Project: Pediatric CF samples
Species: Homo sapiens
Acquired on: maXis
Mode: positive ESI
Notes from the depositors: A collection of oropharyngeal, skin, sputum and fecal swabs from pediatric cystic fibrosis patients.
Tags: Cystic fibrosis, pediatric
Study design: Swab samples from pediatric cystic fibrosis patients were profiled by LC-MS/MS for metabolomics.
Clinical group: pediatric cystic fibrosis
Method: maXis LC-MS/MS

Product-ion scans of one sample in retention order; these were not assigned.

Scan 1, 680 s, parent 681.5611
681.5624  1.000
679.5479  0.081
401.2294  0.031
366.1369  0.112
365.1359  0.508
361.2341  0.026
338.1044  0.043
337.1040  0.223
284.2670  0.045
283.2613  0.043

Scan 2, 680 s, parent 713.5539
713.5489  1.000
711.5858  0.202
711.4784  0.089
710.5945  0.244
709.5873  0.133
644.4658  0.075
359.2215  0.080
323.2544  0.141
227.1977  0.265
151.0747  0.087

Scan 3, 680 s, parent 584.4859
581.4742  0.351
549.4443  0.303
379.2471  0.333
333.2436  0.391
323.2630  0.309
287.2332  0.301
283.2598  1.000
209.1165  0.698
175.1446  0.279
101.0593  0.259

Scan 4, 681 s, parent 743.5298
741.5527  0.653
740.5997  0.203
739.6030  0.248
737.5128  0.186
447.2953  0.302
398.3896  0.197
310.2778  0.465
309.2790  1.000
175.1328  0.218
117.0908  0.214

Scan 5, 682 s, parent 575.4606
575.4631  1.000
573.4428  0.125
365.1325  0.194
338.1059  0.158
337.1021  0.226
320.2174  0.087
319.2204  0.449
284.2628  0.151
261.1445  0.179
227.1980  0.310

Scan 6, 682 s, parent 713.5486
713.5491  1.000
711.5803  0.175
710.5981  0.318
709.6000  0.082
709.5731  0.081
365.1370  0.063
335.1956  0.056
334.9039  0.056
281.1327  0.070
227.2031  0.076

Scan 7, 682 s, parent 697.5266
697.5189  1.000
695.5796  0.617
695.5301  0.216
694.5435  0.094
443.2675  0.086
385.2303  0.124
359.2170  0.089
309.2726  0.230
125.0613  0.091
121.1048  0.087

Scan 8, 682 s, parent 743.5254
741.5423  0.274
740.5971  0.244
740.5472  0.156
739.6083  0.168
676.5858  0.170
309.2753  1.000
291.2161  0.137
233.1782  0.139
175.1340  0.212
117.0901  0.180

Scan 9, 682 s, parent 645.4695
645.4693  1.000
643.4588  0.290
363.2642  0.151
317.1713  0.120
309.2744  0.242
284.2638  0.135
283.2562  0.126
233.0747  0.159
147.1138  0.129
107.0916  0.141

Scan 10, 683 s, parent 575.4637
575.4634  1.000
573.4403  0.103
365.1344  0.085
337.1069  0.293
319.2256  0.257
283.2584  0.081
261.1456  0.139
261.1092  0.095
228.2007  0.095
227.2016  0.450

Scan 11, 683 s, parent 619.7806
563.3663  0.158
505.3382  0.107
447.2931  0.142
389.2508  0.204
307.1874  0.104
291.2235  0.097
283.2620  0.130
227.1987  1.000
175.1331  0.173
157.1233  0.126

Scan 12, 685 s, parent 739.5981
739.6031  1.000
737.6030  0.159
679.4583  0.143
447.3034  0.218
389.2518  0.326
317.2037  0.278
309.2829  0.156
283.2589  0.313
175.1358  0.225
117.0888  0.287

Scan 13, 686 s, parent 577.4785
577.4764  0.783
575.4636  0.538
337.1011  0.278
319.2172  0.081
291.2001  0.089
228.2021  0.213
227.1993  1.000
227.1719  0.079
208.1008  0.073
197.1855  0.100

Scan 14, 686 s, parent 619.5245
619.5256  1.000
617.4720  0.184
617.4327  0.114
389.2498  0.077
311.2945  0.181
233.1685  0.130
228.2042  0.143
227.1972  0.896
157.1209  0.108
117.0913  0.097

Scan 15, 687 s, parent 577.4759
577.4791  1.000
575.4612  0.843
337.1053  0.179
320.2304  0.105
319.2254  0.183
283.2588  0.077
255.2284  0.076
228.1985  0.161
227.1995  0.725
133.0948  0.076

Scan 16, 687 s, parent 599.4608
599.4678  0.331
597.4865  0.099
597.4530  0.086
344.2192  0.188
343.2205  1.000
341.2078  0.099
319.2274  0.090
301.2112  0.160
296.2335  0.072
279.2320  0.111

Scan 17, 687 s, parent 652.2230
649.5309  0.040
339.1154  0.023
338.1054  0.236
337.1034  1.000
255.2356  0.031
227.2021  0.021

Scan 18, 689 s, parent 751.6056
751.6089  1.000
749.6155  0.119
748.6211  0.046
437.3211  0.041
311.2879  0.110
310.2794  0.112
309.2753  0.100
227.2023  0.039
175.1279  0.077
151.1123  0.058

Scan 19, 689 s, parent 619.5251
619.5272  1.000
617.4742  0.118
447.2924  0.053
312.2985  0.052
311.2922  0.078
310.2725  0.050
283.2616  0.079
228.2033  0.103
227.2004  0.673
117.0895  0.077

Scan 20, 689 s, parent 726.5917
726.5902  1.000
724.5856  0.104
723.5712  0.149
599.4574  0.068
574.4425  0.057
395.3681  0.066
385.2381  0.071
331.1851  0.064
147.1190  0.074
93.0736  0.069

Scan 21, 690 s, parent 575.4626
575.4612  1.000
573.4084  0.069
365.1378  0.129
321.2375  0.116
320.2251  0.226
319.2241  0.447
283.2642  0.065
228.2021  0.062
227.1995  0.788
183.1375  0.062

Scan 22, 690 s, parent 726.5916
726.5890  1.000
724.6088  0.128
723.5915  0.131
412.3714  0.088
397.3808  0.100
339.2917  0.111
317.2236  0.093
283.2554  0.075
262.2536  0.079
196.1373  0.085

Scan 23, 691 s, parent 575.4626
575.4658  0.407
369.0253  0.068
365.1373  0.178
337.1069  0.135
321.2375  0.068
319.2239  0.285
261.1425  0.074
261.1090  0.077
228.2025  0.079
227.2001  1.000

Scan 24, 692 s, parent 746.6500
744.8345  0.068
744.5544  0.047
743.5825  0.111
564.3802  0.049
525.8613  0.051
311.2896  0.069
310.2809  0.244
309.2780  1.000
184.0714  0.114
117.0883  0.063

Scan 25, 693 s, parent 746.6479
746.6419  0.090
744.8308  0.116
743.5630  0.067
737.5113  0.068
676.5883  0.080
496.3298  0.073
487.3112  0.082
311.3026  0.073
310.2820  0.240
309.2768  1.000

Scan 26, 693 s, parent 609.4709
609.4658  1.000
607.4896  0.104
554.3571  0.074
337.1019  0.069
324.2922  0.062
282.3103  0.091
256.2369  0.071
161.1295  0.063
115.0765  0.050
113.0613  0.054

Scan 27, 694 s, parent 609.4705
609.4677  1.000
607.5261  0.186
607.4635  0.078
496.3265  0.083
365.1366  0.142
337.1055  0.098
267.1671  0.080
255.2092  0.071
161.0619  0.072
90.9756  0.076

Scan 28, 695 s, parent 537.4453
537.4467  1.000
535.4318  0.044
535.3377  0.051
521.3956  0.053
491.4538  0.044
461.0789  0.045
325.2009  0.054
282.2798  0.106
262.3170  0.049
262.1155  0.044

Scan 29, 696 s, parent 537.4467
537.4420  1.000
535.4548  0.152
535.3879  0.050
365.1353  0.050
355.2798  0.045
307.3696  0.048
301.0206  0.059
282.2773  0.126
233.0271  0.048
123.1167  0.050

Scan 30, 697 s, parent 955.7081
955.7012  1.000
737.4985  0.337
291.2134  0.589
244.1654  0.369
233.1733  0.450
215.1453  0.524
175.1329  0.985
159.1395  0.700
157.1230  0.755
117.0924  0.555

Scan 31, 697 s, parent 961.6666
961.6638  0.926
960.1590  0.608
959.6898  0.580
959.6486  0.405
959.1994  0.487
958.6935  1.000
958.1854  0.669
957.6777  0.332
505.3334  0.306
157.1227  0.285

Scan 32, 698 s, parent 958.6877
958.6954  1.000
956.7267  0.319
956.2101  0.274
737.5079  0.217
302.2068  0.275
273.1860  0.219
233.1734  0.234
175.1348  0.345
157.1223  0.295
117.0903  0.222

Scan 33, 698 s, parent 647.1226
645.4686  0.244
621.4143  0.189
563.3789  0.139
505.3349  0.198
447.2917  0.229
389.2481  0.217
337.1035  1.000
283.2640  0.158
233.1738  0.243
117.0893  0.143

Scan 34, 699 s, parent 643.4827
621.4180  0.514
563.3699  0.373
505.3334  0.652
447.2925  0.665
438.2819  0.344
389.2513  0.425
291.2173  0.445
233.1740  0.548
175.1318  1.000
117.0917  0.647

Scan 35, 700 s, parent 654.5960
652.5449  0.097
651.5566  0.067
636.5892  0.040
345.2011  0.058
339.1087  0.106
338.1048  0.478
337.1965  0.037
337.1027  1.000
309.2772  0.330
195.0986  0.047

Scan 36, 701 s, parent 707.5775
707.5766  0.491
705.5070  0.030
366.1379  0.157
365.1346  1.000
312.3018  0.041
311.2903  0.159
309.2751  0.038
283.2587  0.039
243.0992  0.029
227.1988  0.031

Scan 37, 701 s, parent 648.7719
648.7743  0.096
621.4114  0.109
505.3327  0.053
467.3014  0.053
447.2914  0.144
438.2845  0.043
389.2482  0.060
338.1095  0.102
337.1030  1.000
273.1866  0.050

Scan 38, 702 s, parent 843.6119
843.6097  1.000
841.6073  0.197
840.6896  0.198
839.6517  0.154
683.6319  0.211
501.3817  0.183
226.9478  0.174
184.0730  0.141
157.1228  0.137
117.0925  0.189

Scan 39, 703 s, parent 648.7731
648.7716  0.122
621.4172  0.082
563.3715  0.103
505.3299  0.132
447.2924  0.104
389.2494  0.087
338.1064  0.122
337.1039  1.000
233.1737  0.097
175.1341  0.064

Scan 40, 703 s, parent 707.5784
707.5799  0.587
367.1398  0.050
366.1381  0.189
365.1350  1.000
312.2937  0.082
311.2923  0.171
310.2826  0.047
309.2884  0.040
269.2459  0.048
227.1949  0.038

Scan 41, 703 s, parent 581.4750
581.4752  1.000
579.4928  0.720
513.3860  0.050
268.1664  0.045
267.1577  0.049
234.0262  0.047
229.1972  0.056
181.1252  0.060
166.1333  0.038
157.0870  0.040

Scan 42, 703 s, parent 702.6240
700.9965  0.037
647.4301  0.037
645.3572  0.115
365.1353  0.184
312.3061  0.041
311.2875  0.138
310.2808  0.225
309.3781  0.036
309.2777  1.000
97.0646  0.037

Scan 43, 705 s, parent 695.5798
695.5755  1.000
693.5743  0.255
692.5894  0.174
624.3799  0.153
448.2965  0.183
337.1088  0.141
283.2660  0.281
247.2119  0.147
226.9502  0.123
209.1156  0.189

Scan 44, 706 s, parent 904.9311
904.9401  0.446
901.9368  0.258
513.3170  0.209
295.1606  0.238
251.1251  0.279
207.1042  0.470
177.1128  0.300
163.0768  0.303
133.0851  1.000
119.0511  0.360

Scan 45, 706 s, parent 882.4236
882.4218  0.476
880.6549  0.388
879.6730  0.875
513.3096  0.392
251.1307  0.623
207.1037  0.912
177.1111  0.744
163.0775  0.808
147.0484  0.562
133.0844  1.000

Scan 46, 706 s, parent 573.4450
573.4478  0.300
365.1364  0.247
337.1067  0.180
291.1906  0.211
284.2574  0.123
283.2626  1.000
269.2431  0.101
261.1040  0.105
233.1146  0.622
227.1982  0.495

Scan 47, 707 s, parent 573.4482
573.4475  0.501
310.2785  0.114
292.1893  0.118
284.2648  0.115
283.2619  1.000
261.1137  0.180
256.2306  0.124
234.1223  0.113
233.1127  0.625
227.1996  0.598

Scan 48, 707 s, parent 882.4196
882.4242  0.474
880.6594  0.332
879.6561  0.352
251.1284  0.595
207.1035  1.000
177.1096  0.514
163.0771  0.523
147.0474  0.376
133.0852  0.786
119.0530  0.584

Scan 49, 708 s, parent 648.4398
648.4398  0.560
621.4197  0.143
563.3752  0.108
505.3330  0.188
447.2933  0.228
438.2856  0.109
389.2481  0.162
337.1034  1.000
186.1227  0.132
117.0924  0.128

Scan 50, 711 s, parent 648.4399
648.4441  0.438
621.4181  0.121
563.3737  0.147
505.3290  0.169
447.2932  0.151
389.2541  0.109
338.1108  0.097
337.1046  1.000
283.2628  0.151
175.1336  0.138

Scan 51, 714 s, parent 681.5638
681.5602  0.311
679.5477  0.074
678.5778  0.026
367.1292  0.027
366.1362  0.359
365.1328  1.000
338.1059  0.123
337.1043  0.493
283.2616  0.035
262.2480  0.021

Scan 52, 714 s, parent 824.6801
824.6842  0.304
822.6558  0.110
821.6238  0.119
380.7448  0.096
297.2771  0.141
283.2589  0.252
256.2412  0.181
255.2326  1.000
209.1466  0.105
109.1020  0.104

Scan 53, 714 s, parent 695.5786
695.5820  1.000
693.5676  0.298
692.5840  0.472
401.2372  0.130
309.2805  0.136
284.2669  0.123
283.2587  0.219
195.1519  0.110
183.1066  0.116
139.0762  0.140

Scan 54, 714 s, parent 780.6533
780.6465  0.321
778.6841  0.159
778.5889  0.156
777.6167  0.201
297.2779  0.324
283.2552  0.308
256.2319  0.131
255.2313  1.000
191.1757  0.114
177.1093  0.118

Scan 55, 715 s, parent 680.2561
678.5881  0.029
677.5527  0.038
646.6089  0.024
367.1395  0.044
366.1414  0.249
365.1350  1.000
338.1081  0.069
337.1033  0.520
284.2672  0.041
283.2614  0.123

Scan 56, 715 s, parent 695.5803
695.5763  1.000
693.5593  0.158
413.2722  0.072
401.2358  0.107
365.1390  0.101
351.2274  0.065
284.2752  0.071
283.2653  0.135
281.2579  0.076
135.1180  0.089

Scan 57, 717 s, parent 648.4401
648.4424  0.308
621.4161  0.088
505.3342  0.073
447.2950  0.116
389.2464  0.085
338.1098  0.092
337.1038  1.000
233.1728  0.071
186.1216  0.078
175.1325  0.096

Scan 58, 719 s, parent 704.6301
702.5723  0.058
702.4965  0.048
701.5710  0.042
366.1393  0.108
365.1345  1.000
312.2973  0.106
311.2897  0.307
310.2796  0.066
309.2773  0.512
166.0954  0.039

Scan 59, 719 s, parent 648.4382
648.4410  0.236
621.4161  0.054
505.3365  0.050
447.2930  0.058
409.2701  0.046
389.2437  0.054
338.1031  0.089
337.1029  1.000
283.2660  0.055
175.1318  0.044

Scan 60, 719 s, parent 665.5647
665.5627  0.353
663.5487  1.000
563.3663  0.033
496.3276  0.027
441.3140  0.038
409.2531  0.028
387.2284  0.062
371.2464  0.025
365.1390  0.043
233.1726  0.027
